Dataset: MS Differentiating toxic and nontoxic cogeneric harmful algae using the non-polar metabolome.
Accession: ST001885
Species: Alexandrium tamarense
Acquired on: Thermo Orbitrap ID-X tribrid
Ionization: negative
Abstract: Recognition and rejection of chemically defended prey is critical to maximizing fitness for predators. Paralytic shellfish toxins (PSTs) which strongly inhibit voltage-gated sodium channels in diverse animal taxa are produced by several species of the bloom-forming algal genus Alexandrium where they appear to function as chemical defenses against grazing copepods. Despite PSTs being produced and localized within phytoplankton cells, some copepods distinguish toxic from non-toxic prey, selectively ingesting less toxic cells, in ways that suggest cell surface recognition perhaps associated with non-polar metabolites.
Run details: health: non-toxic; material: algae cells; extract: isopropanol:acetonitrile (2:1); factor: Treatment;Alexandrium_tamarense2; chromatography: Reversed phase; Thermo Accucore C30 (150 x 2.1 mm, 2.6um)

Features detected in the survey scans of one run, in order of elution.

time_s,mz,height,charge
164,917.440,1.2e5,-
164,843.489,1.2e5,-
164,579.499,1.2e5,-
164,508.233,1.2e5,-
164,675.424,1.2e5,-
164,623.489,1.0e5,-
164,855.595,5.5e5,1
164,670.472,4.9e5,1
164,719.452,4.5e5,1
164,339.290,4.1e5,-
164,780.521,3.9e5,1
164,457.298,2.8e5,-
164,936.606,2.8e5,1
164,757.466,2.6e5,-
164,820.475,2.4e5,-
164,727.435,2.4e5,1
164,775.477,2.2e5,-
164,967.521,2.1e5,-
164,809.449,2.0e5,1
164,1023.224,1.8e5,-
164,851.520,1.7e5,-
164,622.505,1.6e5,1
164,577.483,1.6e5,-
164,507.443,1.6e5,-
164,823.569,1.5e5,-
164,682.472,1.4e5,-
164,703.479,1.4e5,-
164,539.469,1.4e5,-
164,677.457,1.4e5,-
164,701.485,1.4e5,-
164,750.488,1.3e5,-
164,469.402,1.3e5,-
164,651.520,1.2e5,-
164,716.455,1.2e5,-
164,857.521,1.1e5,-
164,631.458,1.1e5,-
164,465.395,1.0e5,-
165,873.504,4.8e5,1
165,637.386,4.1e5,1
165,699.423,4.0e5,1
